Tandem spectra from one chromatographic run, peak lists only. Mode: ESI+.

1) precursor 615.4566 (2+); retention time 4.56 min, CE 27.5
m/z (Th)  rel. int.
85.1020   145
87.0448   182
89.0604   997
96.9644   61
97.1018   79
102.0680  54
107.0708  56
117.0914  98
121.1228  59
131.0706  64
133.0862  999
146.0941  59
149.1175  180
177.1125  393
179.1182  190
219.1750  108
221.1389  82
283.1759  58

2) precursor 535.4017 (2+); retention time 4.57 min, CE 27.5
m/z (Th)  rel. int.
80.0552   74
85.1018   156
87.0447   211
89.0604   999
96.9647   79
97.1018   54
102.0681  75
107.0708  90
117.0914  67
121.1230  65
124.0811  63
133.0863  868
149.1175  212
155.0994  86
177.1126  327
199.1261  50
221.1386  60
283.1761  76

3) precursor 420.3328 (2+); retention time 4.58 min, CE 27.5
m/z (Th)  rel. int.
66.3620   270
89.0604   288
90.9773   226
95.0861   261
121.1017  270
133.0865  219
135.1172  880
158.9645  217
164.9211  202
171.1382  257
191.1800  470
195.1232  999
202.1080  230
216.1233  225
216.9229  251
294.8789  280
312.7151  218
313.2169  242

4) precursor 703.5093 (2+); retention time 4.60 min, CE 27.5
m/z (Th)  rel. int.
97.1018   36
102.0682  59
111.1173  36
117.0916  122
124.0811  59
131.0707  43
133.0863  999
149.1178  60
175.0968  39
177.1126  284
184.0738  117
199.1258  43
221.1389  112
226.9520  44
288.9225  92
306.8525  38
499.0799  45
499.1578  40

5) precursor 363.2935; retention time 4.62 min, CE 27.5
m/z (Th)  rel. int.
57.0708   158
71.0863   120
77.0063   37
89.0605   69
90.9773   464
93.0011   40
96.9636   56
129.0186  106
130.0220  37
131.0227  42
139.0427  999
149.0236  45
158.9644  231
164.9209  316
251.0472  66
251.1680  111
286.9495  34
294.8791  70

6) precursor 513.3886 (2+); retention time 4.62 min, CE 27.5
m/z (Th)  rel. int.
71.0863   179
83.0861   62
85.1019   174
87.0448   168
89.0604   999
96.9649   82
117.0915  54
121.1228  67
124.0810  97
131.0708  60
133.0863  962
134.0898  78
149.1179  203
155.0995  72
164.9208  638
177.1126  260
221.1390  86
283.1760  58

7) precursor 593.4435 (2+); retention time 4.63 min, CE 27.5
m/z (Th)  rel. int.
83.0862   81
85.1019   202
87.0448   230
89.0604   986
96.9625   82
97.1017   109
102.0680  70
107.0708  56
111.1172  62
117.0916  109
124.0811  65
131.0706  86
133.0862  999
149.1176  207
155.0992  59
177.1126  357
199.1255  50
221.1387  84

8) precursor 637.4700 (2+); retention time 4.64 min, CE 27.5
m/z (Th)  rel. int.
89.0604   638
96.9646   55
97.1018   51
102.0681  56
111.1173  43
117.0915  101
121.1226  36
131.0707  42
133.0863  651
149.1176  108
177.1125  279
221.1387  50
283.1758  35
337.0242  88
393.0867  164
469.1183  101
525.1808  539
581.2440  999

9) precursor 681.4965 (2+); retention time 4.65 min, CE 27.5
m/z (Th)  rel. int.
96.9618   54
96.9651   148
97.1018   72
102.0682  48
117.0916  198
121.1230  37
131.0707  63
131.1069  38
133.0863  999
149.1177  138
155.0995  46
175.0972  51
177.1125  416
184.0736  63
199.1264  59
221.1391  72
283.1768  60
1173.4210 37

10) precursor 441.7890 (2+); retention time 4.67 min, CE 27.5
m/z (Th)  rel. int.
66.3599   248
81.0706   340
90.9773   429
102.0919  999
123.1172  956
202.1076  482
216.1234  979
220.9349  543
234.1779  214
284.1854  260
284.6836  538
288.9220  343
334.7280  816
335.2297  235
357.1476  783
441.7889  487
485.2862  241
585.3752  342

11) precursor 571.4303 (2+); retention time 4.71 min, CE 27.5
m/z (Th)  rel. int.
85.1018   143
87.0447   135
89.0603   999
90.0637   44
96.9636   110
97.1017   95
102.0681  68
107.0708  59
117.0914  86
124.0810  55
131.0705  67
133.0862  901
134.0896  63
149.1174  188
155.0993  45
164.9209  103
177.1124  347
221.1386  89

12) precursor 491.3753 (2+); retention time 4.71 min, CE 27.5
m/z (Th)  rel. int.
71.0864   197
82.9456   65
85.1018   160
87.0447   134
89.0603   999
96.9620   112
96.9654   172
102.0681  136
133.0863  805
149.1175  220
155.0992  58
158.9644  58
164.9207  436
177.1125  239
218.9200  78
221.1386  67
226.9517  72
371.1633  440

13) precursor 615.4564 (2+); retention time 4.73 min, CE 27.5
m/z (Th)  rel. int.
85.1019   107
87.0447   204
89.0603   766
96.9625   61
97.1019   64
102.0681  67
107.0708  68
111.1174  35
117.0914  91
124.0810  46
131.0706  56
133.0863  999
134.0896  45
149.1176  150
155.0992  51
175.0970  37
177.1124  345
221.1388  70

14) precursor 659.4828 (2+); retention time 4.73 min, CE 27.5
m/z (Th)  rel. int.
96.9633   54
97.1017   76
102.0681  54
111.1173  45
117.0914  97
124.0810  60
131.0706  87
133.0862  999
134.0895  56
149.1175  115
155.0993  42
175.0968  40
177.1125  327
199.1253  43
221.1385  127
283.1753  44
455.1699  57
700.3138  41

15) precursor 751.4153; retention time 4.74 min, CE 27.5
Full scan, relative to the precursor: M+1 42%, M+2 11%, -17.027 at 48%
m/z (Th)  rel. int.
96.9638   131
184.0740  57
399.1541  57
441.2368  57
457.2319  231
500.2511  91
514.2661  53
637.2747  59
638.2796  43
639.2880  45
649.3464  265
675.3632  69
677.3418  999
678.3508  104
703.3922  89
718.4172  670
733.4017  56
751.4141  96

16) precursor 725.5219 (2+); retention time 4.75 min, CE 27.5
m/z (Th)  rel. int.
113.0605  41
117.0915  143
131.0707  89
133.0863  999
165.0312  48
175.0970  61
177.1125  420
195.0421  47
221.1387  67
265.1647  41
300.8960  81
335.1244  47
385.1784  55
385.8718  43
408.0096  38
425.0168  109
426.0201  42
455.0290  97

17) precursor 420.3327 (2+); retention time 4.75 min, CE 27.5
m/z (Th)  rel. int.
60.0816   270
66.3604   229
80.9486   362
89.0603   286
90.9773   301
95.0862   269
121.1015  203
133.0861  235
135.1171  968
153.1275  218
164.9209  232
171.1382  224
191.1797  425
195.1230  999
216.9233  423
226.9514  211
294.8788  221
313.2178  209

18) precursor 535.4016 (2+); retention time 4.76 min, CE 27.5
m/z (Th)  rel. int.
80.0551   172
85.1018   157
87.0447   106
89.0604   999
96.9647   148
97.1019   56
102.0680  145
117.0916  111
121.1224  68
124.0812  81
131.0706  76
133.0863  856
149.1177  132
164.9207  92
175.0966  59
177.1122  355
221.1387  79
283.1761  55

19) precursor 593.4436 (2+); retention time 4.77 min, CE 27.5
m/z (Th)  rel. int.
83.0862   42
85.1019   141
87.0447   166
89.0604   999
96.9621   54
97.1018   68
102.0681  59
107.0707  42
111.1173  49
117.0914  99
121.1227  46
124.0811  60
133.0862  848
149.1175  134
175.0968  44
177.1125  339
221.1384  75
283.1757  41

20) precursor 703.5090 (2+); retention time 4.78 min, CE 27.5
m/z (Th)  rel. int.
97.1017   84
102.0681  68
113.0602  40
117.0916  159
124.0809  63
131.0707  86
133.0863  999
146.0939  55
149.1175  56
155.0993  62
159.1021  41
175.0971  57
177.1125  421
184.0734  41
221.1389  50
226.9516  82
288.9226  62
367.0790  89

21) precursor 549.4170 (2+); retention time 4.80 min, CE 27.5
m/z (Th)  rel. int.
83.0863   65
85.1019   198
87.0447   208
89.0603   999
96.9631   86
97.1017   92
102.0681  60
107.0708  56
117.0915  129
121.1226  53
131.0705  44
133.0862  860
149.1175  199
155.0994  56
177.1125  339
221.1387  71
265.1651  52
283.1756  58

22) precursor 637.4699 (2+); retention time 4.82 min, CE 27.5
m/z (Th)  rel. int.
89.0604   803
96.9647   54
97.1018   47
102.0680  49
107.0707  45
111.1173  39
117.0914  137
131.0705  58
133.0862  821
149.1175  160
177.1124  323
199.1255  47
221.1389  68
337.0240  137
393.0867  128
469.1181  82
525.1812  489
581.2437  999

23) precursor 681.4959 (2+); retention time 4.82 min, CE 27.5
m/z (Th)  rel. int.
96.9627   51
97.1016   99
102.0681  56
111.1173  56
117.0914  141
124.0810  51
131.0706  123
133.0862  999
149.1177  113
155.0994  62
175.0969  82
177.1125  357
184.0733  99
199.1256  85
203.1281  52
221.1384  108
265.1653  44
309.1909  41

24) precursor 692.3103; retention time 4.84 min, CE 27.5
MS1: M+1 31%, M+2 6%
m/z (Th)  rel. int.
57.0708   49
71.0863   67
83.0498   196
90.9769   36
96.9620   94
96.9656   113
151.0157  32
163.0159  128
184.0739  46
226.9523  55
228.8580  51
260.9928  37
392.9910  144
423.0014  999
441.0120  136
453.0487  96
483.0582  254
549.5806  32

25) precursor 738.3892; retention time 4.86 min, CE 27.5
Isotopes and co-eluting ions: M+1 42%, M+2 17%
m/z (Th)  rel. int.
62.9548   41
82.0431   35
96.9633   242
121.1019  38
131.9922  35
137.9677  34
184.0738  79
193.0145  37
198.1420  41
229.0994  117
474.7181  38
548.2538  134
602.3877  49
738.3890  999

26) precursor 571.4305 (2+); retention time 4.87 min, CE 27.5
m/z (Th)  rel. int.
85.1018   171
87.0447   163
89.0604   999
96.9641   143
97.1018   62
99.1174   51
107.0708  79
117.0915  101
124.0811  62
133.0863  966
134.0898  59
149.1177  193
155.0992  59
164.9209  64
177.1125  395
199.1257  52
221.1388  77
283.1758  60

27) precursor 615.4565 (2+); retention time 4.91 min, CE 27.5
m/z (Th)  rel. int.
85.1019   145
87.0448   202
89.0604   988
96.9621   53
96.9656   44
97.1018   71
102.0681  50
107.0708  63
111.1174  38
117.0914  133
124.0810  59
131.0705  61
133.0863  999
149.1176  188
177.1125  399
199.1259  42
221.1384  92
283.1754  39

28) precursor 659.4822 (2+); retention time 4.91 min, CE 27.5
m/z (Th)  rel. int.
96.9650   53
97.1017   51
117.0915  102
123.1171  75
124.0811  69
131.0706  57
133.0863  999
134.0896  40
146.0941  50
149.1174  146
155.0994  56
175.0969  43
177.1125  396
221.1388  86
283.2638  42
284.2673  45
340.3215  315
341.3249  401

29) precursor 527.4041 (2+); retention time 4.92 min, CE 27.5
m/z (Th)  rel. int.
73.0291   51
73.0655   59
85.1019   167
87.0448   104
89.0604   999
90.0636   55
102.0679  48
102.0918  65
107.0707  67
117.0914  58
124.0810  61
133.0862  916
149.1176  194
164.9209  272
177.1125  350
221.1389  89
306.8533  94
327.2019  58

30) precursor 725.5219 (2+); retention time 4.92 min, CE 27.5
m/z (Th)  rel. int.
102.0919  277
111.1173  60
117.0915  138
124.0811  52
131.0706  93
133.0863  999
149.1175  62
155.0997  70
175.0968  51
177.1126  379
221.1387  111
300.8959  69
306.8522  52
335.1255  68
340.3213  95
341.3253  153
342.3273  74
413.2663  64

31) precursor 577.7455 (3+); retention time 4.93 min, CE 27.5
m/z (Th)  rel. int.
123.1170  117
124.0809  104
133.0862  999
177.1122  355
199.1263  107
220.9349  303
221.1386  148
288.9225  831
302.4957  94
306.8524  115
327.2018  113
357.1474  468
425.1335  146
441.4153  124
447.3093  100
1255.7216 97
1454.8375 109
1572.1172 99

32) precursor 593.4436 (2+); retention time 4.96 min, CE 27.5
m/z (Th)  rel. int.
83.0862   41
85.1019   152
87.0447   182
89.0604   999
97.1018   81
102.0680  72
107.0709  41
111.1174  50
117.0916  88
124.0811  65
131.0709  49
133.0863  844
146.0940  51
149.1176  178
177.1125  378
221.1390  55
265.1653  37
283.1759  47

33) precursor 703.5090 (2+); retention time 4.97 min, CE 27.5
m/z (Th)  rel. int.
97.1019   83
102.0681  51
111.1173  44
117.0916  148
131.0707  72
133.0863  999
149.1176  82
155.0995  57
175.0970  85
177.1126  401
184.0739  69
199.1257  49
221.1390  116
226.9523  58
265.1652  48
283.1759  61
288.9226  45
367.0797  69

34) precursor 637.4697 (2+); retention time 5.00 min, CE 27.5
m/z (Th)  rel. int.
89.0604   910
96.9640   133
97.1019   59
102.0680  62
107.0708  49
117.0914  129
124.0810  56
131.0706  80
133.0862  999
149.1176  165
177.1125  359
199.1257  56
221.1388  101
337.0241  95
393.0866  148
469.1185  78
525.1813  436
581.2439  927

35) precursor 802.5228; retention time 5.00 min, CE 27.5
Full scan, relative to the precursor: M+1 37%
m/z (Th)  rel. int.
159.0767  56
203.1071  38
259.1698  999

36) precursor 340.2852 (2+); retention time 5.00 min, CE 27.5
m/z (Th)  rel. int.
58.0660   703
62.0609   136
81.0706   132
84.0815   114
95.0861   51
102.0919  153
123.1173  672
140.1436  282
212.1648  192
258.1705  999
259.1740  92
283.2636  803
284.2674  80
300.2894  49
340.2856  466
380.2802  175
397.3066  243
540.4267  113

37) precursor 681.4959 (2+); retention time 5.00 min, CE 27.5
m/z (Th)  rel. int.
96.9646   44
97.1018   68
102.0682  51
117.0914  150
131.0707  76
133.0863  999
146.0942  49
149.1176  121
155.0994  60
161.1177  47
177.1124  357
184.0742  43
221.1389  98
283.1757  39
340.3213  58
341.3251  70
424.3260  53
425.3290  61

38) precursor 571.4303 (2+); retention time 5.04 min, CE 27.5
m/z (Th)  rel. int.
83.0861   45
85.1019   178
87.0448   145
89.0604   999
96.9644   115
97.1018   65
102.0680  80
107.0708  61
111.1174  44
117.0915  86
124.0811  51
131.0708  69
133.0863  968
134.0898  46
149.1175  192
164.9207  75
177.1124  301
221.1388  46

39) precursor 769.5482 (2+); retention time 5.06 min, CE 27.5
m/z (Th)  rel. int.
111.1173  34
113.0604  42
117.0915  149
124.0811  65
131.0708  93
133.0863  999
146.0937  34
175.0970  37
177.1125  333
184.0737  41
199.1262  51
221.1387  103
283.1761  45
379.2355  43
695.3182  45
736.3923  62

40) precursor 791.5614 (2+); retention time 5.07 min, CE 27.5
m/z (Th)  rel. int.
111.1173  38
117.0915  152
124.0806  35
131.0704  101
133.0863  999
146.0940  31
155.0991  44
157.0860  30
161.1176  36
175.0969  62
177.1125  284
184.0737  395
185.0769  64
221.1387  67
283.1760  51
1049.0439 33

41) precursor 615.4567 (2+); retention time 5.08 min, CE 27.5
m/z (Th)  rel. int.
85.1018   167
87.0447   187
89.0603   999
96.9625   48
97.1018   74
107.0708  51
111.1174  47
117.0915  125
124.0811  109
131.0707  67
133.0863  969
149.1176  187
155.0992  41
175.0970  49
177.1125  439
221.1389  90
283.1754  44
343.1322  47

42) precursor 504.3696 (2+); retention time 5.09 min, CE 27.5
m/z (Th)  rel. int.
89.0604   114
96.9651   33
119.0861  38
133.0862  92
149.0964  38
161.0964  116
163.1121  999
164.9210  33
177.1126  38
219.1747  192
232.9081  116
300.8958  95
368.8225  31

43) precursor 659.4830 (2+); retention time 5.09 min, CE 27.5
m/z (Th)  rel. int.
96.9640   85
97.1017   79
102.0681  55
107.0709  37
111.1173  39
117.0914  130
131.0706  67
133.0863  999
134.0897  41
149.1176  170
155.0993  40
175.0969  44
177.1126  401
203.1285  33
221.1389  87
283.1754  32
719.3444  32

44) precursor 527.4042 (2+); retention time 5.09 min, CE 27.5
m/z (Th)  rel. int.
73.0292   46
73.0656   56
85.1019   146
87.0448   161
89.0604   999
96.9650   86
97.1018   51
102.0681  62
107.0708  72
117.0915  76
124.0810  56
133.0863  899
134.0897  50
149.1175  171
164.9208  134
177.1125  283
221.1388  58
306.8520  93

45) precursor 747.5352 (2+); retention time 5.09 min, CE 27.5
m/z (Th)  rel. int.
117.0915  146
124.0811  47
131.0706  67
133.0863  999
155.0995  53
159.0765  92
163.0392  81
175.0969  51
177.1126  351
199.1259  38
219.1020  274
220.1053  160
221.1387  144
259.1698  706
260.1732  516
265.1653  34
283.1758  41
545.2466  38

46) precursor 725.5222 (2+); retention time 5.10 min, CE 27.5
m/z (Th)  rel. int.
102.0681  40
102.0919  56
117.0916  151
124.0811  41
131.0706  90
133.0863  999
146.0941  46
155.0994  45
164.9209  39
177.1126  368
221.1388  102
265.1649  42
300.8963  54
335.1256  47
340.3220  35
341.3245  41
385.1790  49
521.1668  52

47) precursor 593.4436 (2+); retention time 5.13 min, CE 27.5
m/z (Th)  rel. int.
83.0862   52
85.1019   215
87.0448   220
89.0604   999
96.9637   98
97.1018   78
102.0681  76
111.1172  50
117.0914  124
124.0811  75
131.0706  62
133.0862  938
149.1175  205
155.0994  57
175.0968  47
177.1125  380
199.1257  66
221.1388  107

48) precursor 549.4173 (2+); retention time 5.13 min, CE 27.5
m/z (Th)  rel. int.
80.0551   49
83.0862   70
85.1019   215
87.0447   145
89.0604   999
96.9637   94
97.1018   71
102.0683  59
107.0707  70
117.0915  86
124.0810  59
131.0708  58
133.0862  862
149.1175  193
155.0993  73
177.1125  310
221.1384  71
283.1757  41

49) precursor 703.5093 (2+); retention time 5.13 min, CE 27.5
m/z (Th)  rel. int.
97.1017   67
102.0680  68
111.1173  37
113.0600  37
117.0915  162
124.0810  75
131.0706  73
133.0863  999
149.1175  94
155.0992  58
175.0969  44
177.1125  361
184.0738  84
199.1259  69
221.1387  106
226.9518  65
288.9225  57
367.0791  105

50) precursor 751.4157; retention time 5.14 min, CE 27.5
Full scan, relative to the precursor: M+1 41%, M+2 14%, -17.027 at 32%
m/z (Th)  rel. int.
96.9645   93
399.1525  40
399.1898  36
441.2377  113
457.1983  38
457.2318  255
500.2498  131
513.2589  43
514.2662  35
637.2735  46
649.3466  306
676.3717  80
677.3420  999
678.3472  86
703.3965  72
718.3572  53
718.4173  624
751.4138  69

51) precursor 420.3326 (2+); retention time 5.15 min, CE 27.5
m/z (Th)  rel. int.
60.0816   325
65.6774   288
65.6794   457
80.9486   308
89.0603   352
90.9773   374
96.9639   327
121.1016  232
123.1172  294
133.0862  316
135.1171  943
153.1278  237
158.9642  254
164.9207  215
171.1384  237
191.1801  367
195.1231  999
216.9229  286

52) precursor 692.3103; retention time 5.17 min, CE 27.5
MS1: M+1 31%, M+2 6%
m/z (Th)  rel. int.
83.0499   194
163.0157  50
392.9905  57
423.0013  999
483.0589  116

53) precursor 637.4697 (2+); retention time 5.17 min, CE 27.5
m/z (Th)  rel. int.
89.0603   803
96.9630   91
97.1018   83
102.0681  53
117.0916  103
131.0706  80
133.0863  999
149.1175  153
155.0989  66
177.1125  363
199.1256  58
221.1384  59
283.1758  48
337.0243  65
393.0874  86
469.1172  56
525.1813  415
581.2438  896

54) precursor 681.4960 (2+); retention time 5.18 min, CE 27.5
m/z (Th)  rel. int.
96.9625   49
97.1017   42
102.0681  66
111.1172  42
117.0915  166
121.1228  41
131.0705  83
133.0863  999
146.0940  49
149.1175  83
155.0994  50
175.0969  44
177.1124  353
184.0739  44
199.1257  61
221.1385  78
283.1756  50
309.1916  39

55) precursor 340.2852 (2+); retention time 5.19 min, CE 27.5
m/z (Th)  rel. int.
58.0660   672
62.0609   118
81.0706   121
84.0815   117
96.9635   153
102.0918  143
123.1172  598
140.1436  252
155.1432  66
212.1648  187
258.1704  999
259.1739  73
283.2635  702
284.2671  84
340.2855  392
380.2801  118
397.3067  226
540.4263  68

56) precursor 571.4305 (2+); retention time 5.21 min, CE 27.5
m/z (Th)  rel. int.
83.0863   67
85.1019   175
87.0447   162
89.0604   937
96.9634   60
97.1018   71
102.0682  78
107.0708  79
117.0915  83
124.0811  77
131.0706  50
133.0863  999
149.1175  196
155.0994  59
164.9209  63
177.1125  333
199.1259  50
221.1389  77

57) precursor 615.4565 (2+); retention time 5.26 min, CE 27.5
m/z (Th)  rel. int.
85.1018   159
87.0447   210
89.0604   889
96.9647   75
97.1018   87
102.0681  63
107.0709  58
111.1174  48
117.0915  97
124.0811  66
131.0706  59
133.0863  999
149.1175  190
155.0995  44
175.0969  40
177.1125  401
199.1256  41
221.1387  79

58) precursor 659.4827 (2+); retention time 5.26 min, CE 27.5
m/z (Th)  rel. int.
96.9641   75
97.1018   73
102.0682  34
107.0709  50
111.1173  42
117.0915  130
124.0809  44
131.0706  93
133.0863  999
134.0897  32
149.1175  168
155.0993  45
175.0968  39
177.1125  388
199.1257  52
221.1389  93
283.1753  41

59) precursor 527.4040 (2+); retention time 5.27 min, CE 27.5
m/z (Th)  rel. int.
85.1019   201
87.0447   150
89.0603   999
96.9644   69
97.1018   48
102.0681  61
107.0708  72
117.0915  76
121.1227  52
124.0812  61
131.0707  53
133.0863  938
149.1174  182
164.9208  119
177.1125  341
199.1256  57
306.8521  59
327.2018  51

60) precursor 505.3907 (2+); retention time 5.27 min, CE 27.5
m/z (Th)  rel. int.
71.0863   225
80.9486   105
85.1018   197
87.0447   151
89.0604   999
96.9630   125
107.0708  90
124.0809  85
133.0862  891
149.1174  179
164.9208  165
177.1126  318
216.9228  93
221.1384  101
232.9081  237
300.8962  157
379.2350  282
385.1792  88

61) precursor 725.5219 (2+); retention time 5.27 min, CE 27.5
m/z (Th)  rel. int.
102.0681  57
111.1172  56
117.0914  157
124.0811  63
131.0705  70
133.0863  999
134.0895  39
149.1177  82
155.0993  52
164.9211  46
177.1125  477
199.1258  76
221.1387  104
283.1753  51
300.8959  56
335.1265  46
368.8835  44
521.1672  44

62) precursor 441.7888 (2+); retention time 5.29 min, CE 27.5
m/z (Th)  rel. int.
66.3596   313
81.0706   219
90.9773   345
102.0919  726
123.1172  626
184.1337  227
202.1079  312
216.1233  799
220.9350  469
234.1781  191
284.1859  250
284.6838  474
288.9224  318
334.7279  999
335.2289  264
357.1472  686
441.7887  436
485.2861  176

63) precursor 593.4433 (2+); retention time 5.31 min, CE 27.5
m/z (Th)  rel. int.
83.0864   56
85.1019   162
87.0448   218
89.0604   999
96.9635   74
97.1017   66
102.0680  71
107.0707  63
117.0914  127
124.0810  59
131.0708  63
133.0862  925
149.1176  185
177.1125  388
221.1390  85
283.1758  52
285.0101  86
355.0700  125

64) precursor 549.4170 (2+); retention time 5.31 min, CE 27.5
m/z (Th)  rel. int.
83.0862   61
85.1019   187
87.0447   165
89.0604   999
96.9649   85
97.1018   59
102.0681  46
107.0707  55
117.0915  72
124.0809  86
131.0706  65
133.0862  960
149.1175  168
155.0993  81
177.1125  351
221.1389  46
283.1760  49
379.2354  47

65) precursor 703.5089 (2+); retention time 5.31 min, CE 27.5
m/z (Th)  rel. int.
102.0680  85
111.1174  54
117.0915  178
124.0812  59
131.0707  73
133.0863  999
134.0897  43
149.1174  77
175.0967  42
177.1124  398
184.0740  65
199.1259  60
221.1388  103
226.9518  45
265.1650  51
283.1762  43
288.9223  51
367.0794  85

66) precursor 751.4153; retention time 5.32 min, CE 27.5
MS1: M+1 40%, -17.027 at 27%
m/z (Th)  rel. int.
96.9622   37
96.9654   44
399.1523  51
441.2368  41
457.2319  201
500.2496  103
514.2668  39
637.2727  44
649.3475  194
675.3632  38
676.3713  55
677.2827  31
677.3417  999
678.3501  95
703.3915  77
718.4177  542
733.4031  48
751.4118  66

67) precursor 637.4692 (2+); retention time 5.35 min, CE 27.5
m/z (Th)  rel. int.
89.0604   984
97.1018   58
102.0680  40
107.0708  49
111.1174  59
117.0915  136
124.0810  65
131.0708  67
133.0863  999
149.1175  169
155.0994  54
177.1125  400
199.1257  70
221.1387  70
337.0241  42
393.0865  83
525.1816  284
581.2440  531

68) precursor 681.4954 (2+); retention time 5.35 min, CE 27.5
m/z (Th)  rel. int.
96.9635   59
97.1018   70
102.0680  59
111.1173  52
117.0914  152
124.0809  61
131.0706  70
133.0863  999
146.0941  34
149.1177  139
155.0996  47
161.1176  37
175.0971  38
177.1126  398
199.1260  53
221.1387  74
283.1759  51
327.2018  34

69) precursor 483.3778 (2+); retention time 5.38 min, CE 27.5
m/z (Th)  rel. int.
71.0863   160
80.9485   74
85.1019   216
87.0447   74
89.0604   938
90.9772   80
96.9648   76
97.1017   77
107.0708  75
113.0003  384
121.1227  71
133.0863  999
134.0896  85
135.1172  120
149.1177  158
177.1124  322
283.1754  75
357.1474  217

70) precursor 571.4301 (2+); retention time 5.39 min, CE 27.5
m/z (Th)  rel. int.
83.0862   52
85.1019   205
87.0448   152
89.0604   999
96.9630   39
97.1019   56
102.0680  51
107.0710  52
117.0915  89
121.1229  36
124.0811  58
131.0708  54
133.0863  870
149.1175  173
155.0994  50
164.9211  40
177.1125  336
221.1386  73

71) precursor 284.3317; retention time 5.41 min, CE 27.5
m/z (Th)  rel. int.
80.9484   24
96.9637   49
116.1075  26
147.9983  22
164.9209  165
284.3311  999

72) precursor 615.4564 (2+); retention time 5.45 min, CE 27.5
m/z (Th)  rel. int.
85.1019   134
87.0447   203
89.0604   998
97.1018   73
102.0682  56
107.0709  60
117.0915  135
124.0810  57
131.0707  73
133.0863  999
134.0897  45
149.1176  172
155.0995  63
175.0970  45
177.1125  402
199.1252  59
221.1389  81
283.1757  48

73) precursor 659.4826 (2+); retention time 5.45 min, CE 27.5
m/z (Th)  rel. int.
96.9647   77
97.1018   73
102.0682  44
107.0709  36
111.1172  39
117.0915  145
124.0811  65
131.0705  64
133.0863  999
149.1176  139
155.0995  37
175.0969  32
177.1126  392
199.1256  38
221.1390  84
265.1654  33
283.1759  54

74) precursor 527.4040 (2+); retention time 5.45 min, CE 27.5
m/z (Th)  rel. int.
73.0291   57
85.1019   160
87.0447   137
89.0604   999
96.9629   62
97.1018   70
102.0682  74
107.0709  70
117.0916  74
124.0811  61
133.0863  942
149.1176  174
155.0995  56
164.9210  105
177.1125  345
221.1389  68
275.0082  81
306.8529  55

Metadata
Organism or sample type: Homo sapiens
Instrument: Thermo Q Exactive Orbitrap
Sample: extract: acetonitrile phase (polar lipids); material: adipose tissue; clinical group: healthy; sample source: Abdominal WAT; chromatography: Reversed phase; Thermo Accucore C18 (150 x 2.1mm,2.6um)
Dataset: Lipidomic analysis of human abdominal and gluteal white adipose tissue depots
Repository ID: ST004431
